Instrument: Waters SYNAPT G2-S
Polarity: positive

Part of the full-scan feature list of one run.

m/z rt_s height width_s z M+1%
751.228 10 8.7e2 15 - -
710.198 14 4.8e2 8 - -
759.219 34 1.5e3 13 - -
179.033 34 1.3e3 6 - -
832.238 34 1.2e3 9 - -
834.234 34 1.0e3 9 - -
149.023 34 6.4e2 5 - -
215.070 36 2.2e3 6 1 25
209.153 36 2.2e3 6 - -
253.049 36 1.7e3 6 - -
274.078 36 1.3e3 3 - -
224.164 36 7.1e2 28 - -
761.218 36 6.8e2 9 - -
141.056 36 5.1e2 4 - -
143.073 37 1.5e3 4 - -
197.060 37 1.4e3 5 - -
175.097 37 1.3e3 3 - -
181.049 37 7.9e2 6 - -
146.080 38 1.9e3 3 - -
277.046 38 1.6e3 5 - -
127.039 38 1.5e3 4 - -
212.106 38 1.4e3 4 - -
248.164 38 1.1e3 4 - -
137.023 38 8.5e2 6 - -
189.139 38 6.8e2 5 - -
103.054 38 6.5e2 5 - -
146.096 38 5.9e2 8 - -
207.100 38 5.1e2 5 - -
204.102 39 2.2e3 4 - -
225.104 39 2.0e3 5 - -
270.051 39 1.7e3 4 - -
125.096 39 1.4e3 12 - -
206.154 39 1.1e3 4 - -
155.070 39 9.4e2 4 - -
351.179 39 9.4e2 5 - -
169.065 39 4.7e2 6 - -
173.132 40 2.1e3 5 - -
228.102 40 1.8e3 6 - -
265.142 40 1.7e3 6 - -
227.118 40 1.7e3 5 - -
158.060 40 1.5e3 4 - -
183.101 40 1.4e3 6 - -
258.083 40 1.4e3 7 - -
355.046 40 1.3e3 6 - -
267.156 40 1.2e3 4 - -
361.201 40 1.1e3 3 - -
305.174 40 5.6e2 5 - -
117.055 41 1.8e3 3 - -
329.175 41 8.1e2 9 - -
213.111 41 6.7e2 4 - -
214.143 42 1.9e3 9 - -
196.133 42 1.6e3 13 - -
610.180 42 8.8e2 12 - -
165.102 43 1.8e3 9 - -
321.242 43 7.6e2 4 - -
165.138 44 2.4e3 3 - -
195.149 44 1.7e3 6 - -
195.113 44 1.7e3 20 - -
136.076 44 1.6e3 12 - -
206.081 44 1.6e3 8 - -
277.215 44 1.5e3 5 - -
179.118 44 1.5e3 8 - -
221.128 44 1.0e3 17 - -
181.134 44 1.0e3 13 - -
243.114 44 9.0e2 7 - -
135.080 45 2.5e3 4 - -
189.102 45 2.5e3 6 - -
251.163 45 2.5e3 4 - -
163.075 45 2.4e3 4 - -
205.122 45 2.4e3 5 - -
159.117 45 2.4e3 7 - -
215.142 45 2.3e3 4 - -
292.119 45 2.3e3 3 - -
241.155 45 2.3e3 5 - -
231.139 45 2.3e3 6 - -
107.085 45 2.3e3 9 - -
194.081 45 2.3e3 5 - -
131.085 45 2.2e3 5 - -
144.045 45 2.2e3 6 - -
328.157 45 2.1e3 4 - -
181.086 45 2.1e3 6 - -
249.148 45 2.1e3 4 - -
147.117 45 2.1e3 7 - -
267.138 45 2.1e3 10 - -
207.138 45 2.1e3 5 - -
114.066 45 2.1e3 8 - -
235.169 45 2.1e3 5 - -
169.098 45 2.0e3 6 - -
261.149 45 2.0e3 4 - -
236.128 45 1.9e3 5 - -
175.112 45 1.9e3 8 - -
203.142 45 1.9e3 4 - -
123.080 45 1.9e3 6 - -
187.147 45 1.9e3 5 - -
247.132 45 1.9e3 6 - -
210.112 45 1.8e3 16 - -
233.153 45 1.8e3 5 - -
132.081 45 1.8e3 4 - -
185.131 45 1.8e3 5 - -
209.117 45 1.8e3 8 - -
180.102 45 1.8e3 20 - -
149.071 45 1.7e3 6 - -
205.158 45 1.7e3 5 - -
217.158 45 1.7e3 5 - -
161.096 45 1.7e3 6 - -
193.122 45 1.6e3 6 - -
194.117 45 1.6e3 12 - -
274.109 45 1.6e3 5 - -
121.065 45 1.6e3 6 - -
149.132 45 1.6e3 15 - -
177.163 45 1.6e3 5 - -
225.123 45 1.5e3 22 - -
199.145 45 1.5e3 7 - -
109.065 45 1.5e3 10 - -
125.060 45 1.5e3 5 - -
147.080 45 1.5e3 6 - -
189.163 45 1.5e3 3 - -
245.116 45 1.5e3 9 - -
222.149 45 1.5e3 6 - -
279.157 45 1.4e3 10 - -
129.069 45 1.4e3 4 - -
138.091 45 1.4e3 11 - -
206.117 45 1.4e3 11 - -
143.085 45 1.4e3 5 - -
157.101 45 1.4e3 7 - -
201.127 45 1.4e3 6 - -
128.062 45 1.3e3 6 - -
167.070 45 1.3e3 16 - -
166.097 45 1.3e3 10 - -
117.070 45 1.3e3 8 - -
177.090 45 1.3e3 5 - -
249.123 45 1.3e3 13 - -
264.160 45 1.3e3 10 - -
192.066 45 1.3e3 9 - -
280.153 45 1.3e3 12 - -
275.128 45 1.3e3 9 - -
208.133 45 1.3e3 19 - -
173.096 45 1.3e3 10 - -
277.143 45 1.3e3 13 - -
205.097 45 1.3e3 6 - -
187.112 45 1.2e3 7 - -
141.069 45 1.2e3 6 - -
178.123 45 1.2e3 11 - -
221.117 45 1.2e3 12 - -
161.133 45 1.2e3 6 - -
222.112 45 1.2e3 11 - -
200.073 45 1.2e3 7 - -
247.169 45 1.1e3 4 - -
115.054 45 1.1e3 16 - -
253.141 45 1.1e3 14 - -
244.098 45 1.1e3 5 - -
217.097 45 1.1e3 11 - -
152.107 45 1.1e3 7 - -
213.161 45 1.1e3 8 - -
167.118 45 1.1e3 17 - -
135.091 45 1.0e3 12 - -
177.054 45 1.0e3 10 - -
193.097 45 1.0e3 18 - -
243.173 45 1.0e3 8 - -
248.093 45 1.0e3 8 - -
260.130 45 9.9e2 5 - -
139.112 45 9.8e2 17 - -
220.097 45 9.2e2 17 - -
250.108 45 9.2e2 9 - -
233.129 45 9.1e2 21 - -
409.182 46 2.3e3 4 - -
220.107 46 2.3e3 6 - -
218.118 46 2.0e3 6 - -
254.175 46 1.9e3 5 - -
295.165 46 1.9e3 4 - -
217.122 46 1.8e3 7 - -
120.081 46 1.8e3 6 - -
238.107 46 1.8e3 10 - -
228.159 46 1.8e3 6 - -
248.128 46 1.6e3 11 - -
193.086 46 1.6e3 12 - -
224.091 46 1.5e3 29 - -
198.112 46 1.4e3 11 - -
220.133 46 1.3e3 6 - -
282.169 46 1.3e3 8 - -
290.138 46 1.2e3 8 - -
123.091 46 1.2e3 14 - -
153.127 46 1.1e3 14 - -
263.126 46 1.1e3 12 - -
194.154 46 9.7e2 15 - -
254.139 46 9.4e2 15 - -
232.097 46 8.7e2 9 - -
276.159 46 8.0e2 13 - -
147.044 46 8.0e2 18 - -
291.122 46 7.7e2 7 - -
199.147 46 7.6e2 10 - -
218.081 46 6.3e2 22 - -
288.180 47 2.3e3 5 - -
223.144 47 2.3e3 11 - -
162.021 47 1.9e3 3 - -
191.081 47 1.8e3 11 - -
326.135 47 1.6e3 3 - -
250.093 47 1.6e3 9 - -
342.226 47 1.5e3 5 - -
251.126 47 1.5e3 7 - -
345.187 47 1.4e3 3 - -
210.149 47 9.7e2 19 - -
236.091 48 2.1e3 12 - -
251.139 48 2.0e3 10 - -
100.075 48 1.6e3 7 - -
126.091 48 1.2e3 16 - -
396.236 48 1.1e3 8 - -
161.059 48 6.0e2 8 - -
167.106 49 1.9e3 11 - -
271.095 49 1.8e3 7 - -
194.103 49 1.2e3 12 - -
150.102 49 1.0e3 13 - -
186.112 49 1.0e3 14 - -
251.088 49 9.9e2 11 - -
302.196 49 9.1e2 7 - -
267.169 49 5.3e2 16 - -
224.128 51 2.1e3 14 - -
164.107 51 1.5e3 14 - -
209.092 51 1.1e3 28 - -
299.054 51 1.1e3 9 - -
286.165 51 8.9e2 8 - -
180.065 51 8.1e2 41 - -
214.107 51 7.9e2 38 - -
447.126 51 7.1e2 7 - -
135.116 52 2.3e3 17 - -
200.107 52 2.0e3 24 - -
127.050 52 1.8e3 23 - -
156.065 52 1.5e3 16 - -
142.068 52 1.4e3 14 - -
254.102 52 1.3e3 39 - -
195.137 52 1.2e3 14 - -
206.153 52 1.2e3 16 - -
182.117 52 9.9e2 17 - -
109.076 52 9.0e2 20 - -
263.137 52 8.7e2 7 - -
146.096 52 8.6e2 14 - -
178.050 52 7.5e2 23 - -
148.112 52 7.0e2 15 - -
178.130 52 6.4e2 4 - -
246.043 52 6.1e2 14 - -
262.142 52 4.6e2 10 - -
150.091 53 2.3e3 13 - -
261.123 53 1.2e3 8 - -
244.028 53 1.1e3 10 - -
286.110 53 1.0e3 10 - -
308.131 53 9.9e2 14 - -
171.114 53 9.8e2 44 - -
169.121 53 7.5e2 8 - -
179.071 53 5.1e2 9 - -
119.069 53 4.6e2 10 - -
192.102 54 2.5e3 22 - -
267.132 54 1.4e3 12 - -
168.101 54 1.0e3 15 - -
684.200 54 7.9e2 12 - -
135.055 54 7.7e2 19 - -
185.097 54 6.1e2 8 - -
239.150 54 5.3e2 7 - -
255.134 55 2.0e3 21 - -
124.075 55 1.3e3 31 - -
200.164 55 1.2e3 22 - -
118.049 55 5.1e2 6 - -
236.110 55 4.8e2 8 - -
153.102 56 1.3e3 27 - -
187.110 57 6.0e2 8 - -
225.006 57 5.3e2 8 - -
240.268 57 5.0e2 7 - -
212.059 57 5.0e2 7 - -
295.077 57 4.7e2 8 - -
151.123 58 2.0e3 15 - -
169.069 58 6.3e2 16 - -
514.532 58 6.2e2 11 - -
240.097 58 6.1e2 6 - -
232.117 58 4.5e2 6 - -
139.086 59 1.8e3 30 - -
213.068 59 5.6e2 23 - -
186.148 59 5.3e2 19 - -
686.198 59 5.3e2 7 - -
334.337 59 4.4e2 15 - -
243.065 60 6.6e2 15 - -
458.470 60 6.1e2 16 - -
758.217 60 5.6e2 7 - -
163.086 61 1.7e3 24 - -
185.092 61 1.2e3 16 - -
141.102 61 1.2e3 23 - -
121.076 61 6.6e2 19 - -
139.039 61 6.5e2 35 - -
137.070 61 6.1e2 13 - -
208.169 61 5.2e2 8 - -
125.047 62 1.5e3 23 - -
164.118 62 7.1e2 8 - -
417.132 62 7.0e2 33 - -
241.117 62 6.7e2 18 - -
170.117 62 5.7e2 36 - -
136.087 63 2.0e3 27 - -
175.086 63 1.5e3 34 - -
181.108 63 1.4e3 17 - -
156.113 63 1.0e3 22 - -
396.085 63 7.0e2 11 - -
159.008 63 6.0e2 5 - -
272.093 63 5.7e2 8 - -
192.113 63 5.7e2 11 - -
133.076 63 5.3e2 19 - -
223.107 64 1.9e3 30 - -
146.071 64 1.6e3 12 - -
250.093 64 1.6e3 6 - -
175.047 64 1.3e3 11 - -
279.136 64 1.3e3 20 - -
142.097 64 1.1e3 23 - -
113.071 64 9.9e2 14 - -
385.089 64 7.7e2 5 - -
253.163 64 7.7e2 6 - -
265.118 64 7.6e2 19 - -
263.139 64 7.6e2 6 - -
190.133 64 6.8e2 29 - -
172.040 64 5.8e2 18 - -
128.082 64 5.4e2 25 - -
214.126 64 5.2e2 12 - -
267.145 64 4.8e2 9 - -
256.117 64 4.8e2 9 - -
369.115 65 1.4e3 7 - -
230.079 65 1.3e3 21 - -
335.100 65 1.2e3 19 - -
349.136 65 1.2e3 18 - -
331.127 65 1.0e3 12 - -
357.150 65 1.0e3 19 - -
294.110 65 9.1e2 18 - -
323.110 65 8.9e2 17 - -
413.212 65 8.6e2 10 - -
486.117 65 8.3e2 8 - -
380.094 65 8.3e2 17 - -
178.097 65 8.1e2 33 - -
172.108 65 7.2e2 19 - -
248.113 65 6.0e2 22 - -
376.220 65 5.7e2 9 - -
280.118 65 5.2e2 18 - -
253.119 67 1.9e3 25 - -
327.140 67 1.7e3 8 - -
267.135 67 1.6e3 7 - -
265.079 67 1.2e3 8 - -
308.126 67 1.2e3 19 - -
260.126 67 8.5e2 26 - -
371.145 67 7.8e2 7 - -
212.164 67 7.7e2 27 - -
290.136 67 6.7e2 20 - -
164.081 67 6.6e2 19 - -
343.115 67 6.6e2 6 - -
371.166 67 6.1e2 22 - -
266.018 67 4.6e2 13 - -
329.193 68 2.4e3 17 - -
180.087 68 1.5e3 22 - -
355.171 68 1.5e3 9 - -
339.104 68 1.2e3 5 - -
373.181 68 1.2e3 18 - -
197.092 68 1.2e3 17 - -
141.074 68 1.0e3 14 - -
345.130 68 8.8e2 18 - -
351.104 68 7.5e2 15 - -
310.146 68 7.4e2 37 - -
381.150 68 6.2e2 13 - -
250.045 68 5.3e2 10 - -
353.118 68 4.9e2 20 - -
217.097 68 4.9e2 7 - -
317.038 69 1.9e3 10 - -
270.077 69 1.9e3 21 - -
308.146 69 1.8e3 24 - -
212.091 69 1.7e3 18 - -
240.122 69 1.4e3 39 - -
179.081 69 1.1e3 31 - -
237.134 69 1.1e3 22 - -
383.130 69 1.1e3 13 - -
403.135 69 1.0e3 19 - -
253.061 69 9.1e2 13 - -
365.157 69 8.1e2 12 - -
155.118 69 8.0e2 19 - -
284.149 69 6.8e2 24 - -
450.101 69 6.4e2 22 - -
317.154 69 6.3e2 20 - -
283.052 69 5.9e2 9 - -
399.103 69 5.7e2 14 - -
188.091 69 5.5e2 22 - -
277.141 69 5.2e2 22 - -
407.167 69 5.1e2 14 - -
413.175 69 5.0e2 10 - -
325.088 70 1.7e3 18 - -
193.071 70 9.4e2 20 - -
126.066 70 8.7e2 24 - -
345.167 70 7.9e2 16 - -
345.187 70 7.1e2 12 - -
309.178 70 6.8e2 16 - -
230.120 70 6.6e2 21 - -
373.124 70 6.5e2 11 - -
326.137 70 6.5e2 22 - -
295.165 70 5.9e2 13 - -
116.070 70 5.9e2 15 - -
141.138 70 5.5e2 14 - -
177.139 70 4.9e2 7 - -
276.124 70 4.7e2 6 - -
251.090 71 2.3e3 9 - -
303.133 71 2.2e3 19 - -
228.063 71 2.0e3 22 - -
